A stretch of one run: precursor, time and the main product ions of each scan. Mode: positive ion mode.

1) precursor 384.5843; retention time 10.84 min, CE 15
72.0344 | 23,
99.0777 | 17,
125.0935 | 19,
136.0842 | 100,
136.0906 | 20,
254.2697 | 28,
273.2426 | 20,
281.2553 | 21,
323.1796 | 25,
358.3376 | 17

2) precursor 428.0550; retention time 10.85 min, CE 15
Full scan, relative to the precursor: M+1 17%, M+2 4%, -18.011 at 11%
70.0110 | 8,
119.0578 | 6,
136.0846 | 100,
137.0895 | 8,
176.1012 | 10,
184.0990 | 5,
239.0475 | 5,
278.2643 | 4,
289.2196 | 4,
305.1245 | 4

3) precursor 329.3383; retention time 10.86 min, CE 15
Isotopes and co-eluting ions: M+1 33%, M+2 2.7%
101.9351 | 3,
112.0783 | 6,
136.0836 | 4,
231.1329 | 3,
252.3008 | 3,
268.2866 | 100,
269.2868 | 7,
269.2943 | 5,
281.9039 | 6,
310.3461 | 6

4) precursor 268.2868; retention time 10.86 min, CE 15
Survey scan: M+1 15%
111.1384 | 11,
139.9884 | 9,
140.0989 | 5,
195.8582 | 4,
202.2511 | 8,
210.2116 | 17,
212.1410 | 14,
240.2570 | 8,
268.2872 | 100

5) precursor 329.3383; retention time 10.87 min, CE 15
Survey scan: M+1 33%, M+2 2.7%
119.0362 | 3,
151.1722 | 3,
171.1084 | 2,
172.1921 | 2,
243.1627 | 3,
246.2046 | 4,
268.2858 | 100,
269.2920 | 16,
270.2911 | 8,
313.0779 | 3

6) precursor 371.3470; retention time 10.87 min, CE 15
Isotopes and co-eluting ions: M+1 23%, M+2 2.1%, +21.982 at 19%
80.0751 | 2,
106.9847 | 2,
217.8191 | 2,
254.2679 | 4,
254.2768 | 2,
255.2755 | 3,
268.2864 | 100,
269.2862 | 4,
269.2924 | 6,
270.2976 | 3

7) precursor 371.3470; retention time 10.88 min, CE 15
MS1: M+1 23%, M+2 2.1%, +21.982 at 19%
55.0723 | 3,
95.1083 | 5,
192.7895 | 2,
228.8080 | 2,
254.2731 | 10,
255.2737 | 3,
268.2869 | 100,
269.2889 | 28,
333.2151 | 3,
355.3065 | 2

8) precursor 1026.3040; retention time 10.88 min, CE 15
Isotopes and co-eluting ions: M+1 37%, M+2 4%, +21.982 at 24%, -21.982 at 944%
330.0819 | 34,
407.2885 | 14,
417.2719 | 45,
450.0352 | 14,
497.3554 | 69,
498.3587 | 33,
599.3013 | 39,
1004.3251 | 42,
1005.3231 | 23,
1026.3041 | 100

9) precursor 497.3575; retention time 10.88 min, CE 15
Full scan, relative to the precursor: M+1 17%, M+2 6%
130.1080 | 15,
148.1883 | 15,
184.1174 | 22,
228.2305 | 23,
243.1383 | 15,
261.1499 | 26,
321.9491 | 14,
404.7259 | 16,
455.8400 | 15,
497.3576 | 100

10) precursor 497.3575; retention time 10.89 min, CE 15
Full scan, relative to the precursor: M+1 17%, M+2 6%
114.0847 | 12,
184.1214 | 12,
185.1281 | 11,
196.1408 | 14,
207.1036 | 17,
261.1490 | 27,
368.2989 | 19,
434.2652 | 19,
497.3507 | 100,
497.3620 | 100

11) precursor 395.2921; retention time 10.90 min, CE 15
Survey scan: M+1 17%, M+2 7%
150.8848 | 75,
186.0381 | 40,
225.1860 | 58,
244.2279 | 37,
282.2836 | 58,
287.2476 | 31,
314.6847 | 44,
359.2914 | 33,
362.8583 | 100,
379.2482 | 71

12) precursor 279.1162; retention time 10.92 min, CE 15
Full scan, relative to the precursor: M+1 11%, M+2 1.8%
90.0626 | 15,
173.0769 | 13,
182.1135 | 11,
183.0579 | 13,
200.8360 | 15,
201.0703 | 100,
202.0720 | 30,
225.1387 | 13,
244.3020 | 14,
279.1200 | 37

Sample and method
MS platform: Waters SYNAPT G2-S
